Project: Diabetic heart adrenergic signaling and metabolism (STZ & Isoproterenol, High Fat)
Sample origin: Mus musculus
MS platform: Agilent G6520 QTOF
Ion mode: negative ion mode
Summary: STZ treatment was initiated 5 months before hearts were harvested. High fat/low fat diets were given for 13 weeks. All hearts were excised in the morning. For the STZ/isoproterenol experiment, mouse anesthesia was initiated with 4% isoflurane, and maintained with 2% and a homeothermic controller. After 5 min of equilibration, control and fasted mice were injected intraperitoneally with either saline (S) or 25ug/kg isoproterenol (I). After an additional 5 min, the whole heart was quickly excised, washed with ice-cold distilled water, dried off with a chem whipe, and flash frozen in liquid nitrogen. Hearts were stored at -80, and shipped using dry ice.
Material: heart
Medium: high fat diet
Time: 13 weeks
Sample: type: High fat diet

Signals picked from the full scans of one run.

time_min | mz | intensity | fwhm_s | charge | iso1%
12.80 | 434.719 | 1.3e3 | 57 | - | -
12.82 | 308.088 | 3.8e3 | 9 | 1 | 13
12.82 | 358.787 | 2.9e3 | 81 | - | -
12.82 | 370.741 | 1.3e3 | 27 | - | -
12.82 | 416.748 | 1.3e3 | 75 | - | -
12.82 | 360.784 | 1.2e3 | 77 | - | -
12.82 | 448.698 | 1.1e3 | 26 | - | -
12.82 | 472.717 | 8.4e2 | 25 | - | -
12.83 | 138.935 | 4.1e3 | 124 | - | -
12.83 | 441.118 | 3.6e3 | 113 | 1 | 36
12.83 | 296.807 | 2.3e3 | 68 | - | -
12.83 | 230.836 | 1.8e3 | 41 | - | -
12.83 | 180.944 | 1.3e3 | 52 | - | -
12.85 | 352.771 | 1.9e3 | 100 | - | -
12.85 | 430.723 | 9.3e2 | 63 | - | -
12.85 | 172.994 | 9.1e2 | 12 | - | -
12.87 | 270.838 | 1.5e3 | 47 | - | -
12.87 | 862.506 | 9.2e2 | 13 | - | -
12.88 | 368.743 | 2.2e3 | 92 | - | -
12.88 | 191.059 | 1.3e3 | 26 | - | -
12.88 | 260.871 | 1.2e3 | 76 | - | -
12.90 | 310.784 | 3.3e3 | 91 | - | -
12.90 | 288.794 | 8.8e2 | 24 | - | -
12.92 | 374.762 | 2.3e3 | 77 | - | -
12.92 | 222.877 | 1.9e3 | 93 | - | -
12.92 | 342.813 | 1.4e3 | 62 | - | -
12.92 | 336.803 | 1.2e3 | 25 | - | -
12.92 | 480.720 | 8.5e2 | 12 | - | -
12.92 | 254.867 | 8.5e2 | 9 | - | -
12.93 | 238.851 | 3.6e3 | 90 | - | -
12.93 | 443.117 | 1.9e3 | 62 | - | -
12.93 | 432.721 | 1.7e3 | 59 | - | -
12.93 | 212.866 | 1.4e3 | 98 | - | -
12.93 | 94.976 | 1.0e3 | 79 | - | -
12.93 | 219.024 | 9.9e2 | 7 | - | -
12.93 | 496.696 | 9.5e2 | 61 | - | -
12.93 | 472.716 | 9.3e2 | 24 | - | -
12.93 | 221.014 | 8.4e2 | 13 | - | -
12.95 | 156.906 | 2.0e3 | 81 | - | -
12.95 | 228.839 | 2.0e3 | 84 | - | -
12.97 | 337.066 | 4.6e3 | 9 | 1 | 18
12.97 | 290.077 | 1.7e3 | 10 | - | -
12.98 | 292.817 | 3.5e3 | 89 | - | -
12.98 | 872.461 | 2.0e3 | 99 | 1 | 59
12.98 | 114.974 | 1.9e3 | 96 | - | -
12.98 | 350.775 | 1.9e3 | 62 | - | -
12.98 | 376.764 | 1.2e3 | 29 | - | -
12.98 | 414.752 | 1.1e3 | 73 | - | -
12.98 | 112.891 | 1.1e3 | 101 | - | -
12.98 | 252.882 | 9.4e2 | 32 | - | -
13.00 | 312.782 | 2.2e3 | 60 | - | -
13.00 | 366.748 | 1.7e3 | 88 | - | -
13.02 | 195.042 | 4.0e3 | 15 | - | -
13.02 | 384.715 | 1.1e3 | 41 | - | -
13.02 | 408.746 | 9.4e2 | 22 | - | -
13.03 | 442.677 | 8.4e2 | 44 | - | -
13.05 | 490.678 | 1.0e3 | 23 | - | -
13.05 | 249.013 | 9.8e2 | 21 | - | -
13.05 | 136.929 | 8.9e2 | 81 | - | -
13.07 | 247.030 | 1.0e3 | 27 | - | -
13.07 | 488.682 | 8.5e2 | 52 | - | -
13.08 | 114.920 | 2.1e3 | 95 | - | -
13.12 | 386.714 | 1.1e3 | 56 | - | -
13.15 | 433.280 | 1.1e3 | 30 | - | -
13.15 | 490.682 | 8.8e2 | 16 | - | -
13.21 | 241.085 | 1.6e3 | 30 | - | -
13.21 | 273.028 | 1.0e3 | 10 | - | -
13.23 | 117.013 | 1.5e3 | 10 | - | -
13.23 | 247.033 | 8.7e2 | 7 | - | -
13.25 | 230.836 | 1.7e3 | 40 | - | -
13.25 | 327.220 | 1.2e3 | 57 | - | -
13.25 | 370.745 | 1.1e3 | 12 | - | -
13.25 | 273.023 | 9.3e2 | 9 | - | -
13.26 | 72.966 | 1.5e3 | 95 | - | -
13.28 | 260.106 | 1.7e3 | 11 | - | -
13.28 | 116.029 | 9.8e2 | 12 | - | -
13.30 | 517.266 | 8.8e2 | 22 | - | -
13.31 | 288.795 | 9.5e2 | 33 | - | -
13.33 | 286.799 | 9.8e2 | 56 | - | -
13.35 | 350.774 | 1.6e3 | 30 | - | -
13.35 | 862.512 | 9.1e2 | 20 | - | -
13.38 | 515.268 | 8.8e2 | 11 | - | -
13.38 | 517.261 | 8.6e2 | 16 | - | -
13.40 | 60.990 | 2.0e3 | 87 | - | -
13.41 | 336.804 | 8.7e2 | 32 | - | -
13.41 | 131.040 | 8.5e2 | 32 | - | -
13.43 | 370.740 | 1.3e3 | 12 | - | -
13.45 | 489.257 | 1.1e3 | 54 | - | -
13.45 | 405.144 | 9.3e2 | 34 | - | -
13.45 | 503.261 | 8.9e2 | 30 | - | -
13.48 | 312.782 | 2.1e3 | 24 | - | -
13.48 | 442.121 | 1.3e3 | 46 | - | -
13.48 | 260.869 | 1.1e3 | 44 | - | -
13.48 | 861.522 | 1.0e3 | 44 | - | -
13.58 | 248.965 | 1.1e3 | 23 | - | -
13.58 | 370.740 | 1.0e3 | 7 | - | -
13.61 | 470.240 | 1.0e3 | 94 | - | -
13.61 | 247.032 | 8.4e2 | 31 | - | -
13.65 | 230.901 | 9.1e2 | 13 | - | -
13.65 | 862.520 | 8.9e2 | 21 | - | -
13.68 | 461.250 | 1.1e3 | 46 | - | -
13.71 | 370.745 | 8.5e2 | 11 | - | -
13.73 | 180.945 | 1.1e3 | 21 | - | -
13.75 | 350.777 | 1.3e3 | 13 | - | -
13.76 | 333.048 | 2.8e3 | 9 | - | -
13.76 | 256.226 | 1.4e3 | 179 | - | -
13.76 | 204.967 | 1.2e3 | 11 | - | -
13.78 | 489.261 | 9.5e2 | 15 | - | -
13.80 | 161.049 | 9.9e2 | 24 | - | -
13.86 | 365.845 | 1.5e3 | 6 | - | -
13.86 | 299.874 | 1.1e3 | 8 | - | -
13.88 | 307.887 | 3.6e3 | 8 | - | -
13.88 | 227.937 | 3.5e3 | 10 | - | -
13.88 | 291.914 | 3.0e3 | 9 | - | -
13.88 | 245.907 | 2.8e3 | 9 | - | -
13.88 | 347.879 | 1.1e3 | 9 | - | -
13.88 | 363.855 | 9.4e2 | 6 | - | -
13.88 | 285.896 | 8.7e2 | 5 | - | -
13.88 | 309.889 | 8.4e2 | 9 | - | -
13.89 | 189.980 | 2.4e3 | 10 | - | -
13.89 | 229.933 | 1.6e3 | 9 | - | -
13.89 | 436.882 | 1.2e3 | 6 | - | -
13.89 | 301.867 | 1.1e3 | 4 | - | -
13.89 | 275.938 | 1.0e3 | 9 | - | -
13.89 | 837.360 | 8.7e2 | 10 | 1 | 44
13.91 | 134.889 | 2.0e3 | 21 | - | -
13.91 | 251.979 | 1.8e3 | 10 | - | -
13.91 | 418.916 | 1.0e3 | 7 | - | -
13.93 | 474.002 | 3.9e3 | 6 | 1 | 20
13.93 | 209.970 | 3.1e3 | 8 | - | -
13.93 | 346.975 | 2.8e3 | 8 | - | -
13.93 | 267.953 | 2.6e3 | 11 | - | -
13.93 | 495.983 | 2.4e3 | 7 | - | -
13.93 | 533.939 | 2.0e3 | 8 | - | -
13.93 | 205.954 | 1.4e3 | 6 | - | -
13.93 | 571.897 | 1.3e3 | 6 | - | -
13.93 | 517.963 | 1.1e3 | 6 | - | -
13.93 | 704.926 | 1.1e3 | 6 | - | -
13.93 | 211.965 | 8.8e2 | 8 | - | -
13.94 | 511.958 | 3.7e3 | 5 | 1 | 20
13.94 | 458.027 | 1.9e3 | 7 | - | -
13.94 | 309.020 | 1.2e3 | 9 | - | -
13.94 | 682.943 | 9.6e2 | 5 | - | -
13.96 | 547.955 | 2.2e3 | 8 | - | -
13.96 | 488.014 | 1.5e3 | 9 | - | -
13.96 | 965.594 | 1.3e3 | 8 | 1 | 56
13.96 | 531.982 | 1.2e3 | 9 | - | -
13.96 | 718.943 | 1.1e3 | 5 | - | -
13.98 | 525.973 | 4.2e3 | 7 | - | -
13.98 | 360.989 | 3.2e3 | 6 | - | -
13.98 | 509.997 | 2.8e3 | 8 | 1 | 18
13.98 | 585.909 | 1.3e3 | 4 | - | -
13.98 | 565.929 | 1.0e3 | 7 | - | -
13.98 | 569.932 | 9.0e2 | 9 | - | -
13.99 | 323.034 | 1.9e3 | 8 | - | -
13.99 | 770.917 | 9.3e2 | 6 | - | -
13.99 | 450.900 | 8.7e2 | 8 | - | -
14.01 | 539.987 | 3.9e3 | 7 | 1 | 24
14.01 | 561.968 | 2.8e3 | 5 | - | -
14.01 | 524.013 | 2.3e3 | 9 | - | -
14.01 | 615.906 | 1.3e3 | 5 | - | -
14.01 | 583.950 | 1.1e3 | 9 | - | -
14.01 | 527.972 | 8.8e2 | 8 | - | -
14.03 | 545.994 | 1.5e3 | 8 | - | -
14.06 | 203.996 | 4.2e3 | 13 | - | -
14.06 | 337.050 | 3.5e3 | 10 | 1 | 17
14.06 | 979.608 | 1.3e3 | 11 | - | -
14.06 | 147.150 | 9.3e2 | 11 | - | -
14.06 | 100.036 | 9.0e2 | 6 | - | -
14.06 | 784.933 | 8.6e2 | 8 | - | -
14.08 | 591.957 | 3.8e3 | 8 | 1 | 22
14.08 | 219.969 | 3.7e3 | 13 | - | -
14.08 | 554.000 | 3.1e3 | 8 | 1 | 22
14.08 | 613.935 | 2.8e3 | 9 | 1 | 23
14.08 | 221.965 | 1.8e3 | 13 | - | -
14.08 | 538.027 | 1.2e3 | 9 | 1 | 34
14.08 | 798.941 | 1.1e3 | 8 | - | -
14.09 | 575.982 | 4.2e3 | 9 | 1 | 19
14.09 | 560.008 | 2.2e3 | 10 | - | -
14.09 | 597.965 | 2.1e3 | 8 | - | -
14.09 | 437.062 | 9.8e2 | 16 | - | -
14.09 | 687.869 | 9.5e2 | 9 | - | -
14.09 | 836.894 | 8.9e2 | 6 | - | -
14.09 | 782.966 | 8.8e2 | 7 | - | -
14.11 | 464.911 | 2.2e3 | 11 | 1 | 15
14.11 | 629.912 | 2.1e3 | 9 | - | -
14.11 | 205.993 | 1.8e3 | 14 | - | -
14.11 | 145.046 | 1.0e3 | 9 | - | -
14.11 | 437.058 | 9.7e2 | 10 | - | -
14.11 | 448.935 | 8.8e2 | 11 | - | -
14.13 | 265.995 | 2.2e3 | 14 | - | -
14.13 | 480.883 | 2.1e3 | 11 | - | -
14.13 | 448.931 | 9.5e2 | 10 | - | -
14.14 | 223.985 | 3.1e3 | 15 | - | -
14.14 | 281.966 | 2.5e3 | 15 | 1 | 14
14.14 | 482.882 | 1.1e3 | 9 | - | -
14.14 | 446.942 | 9.7e2 | 10 | - | -
14.16 | 321.902 | 3.5e3 | 11 | - | -
14.16 | 259.922 | 2.8e3 | 17 | - | -
14.16 | 243.946 | 2.3e3 | 14 | - | -
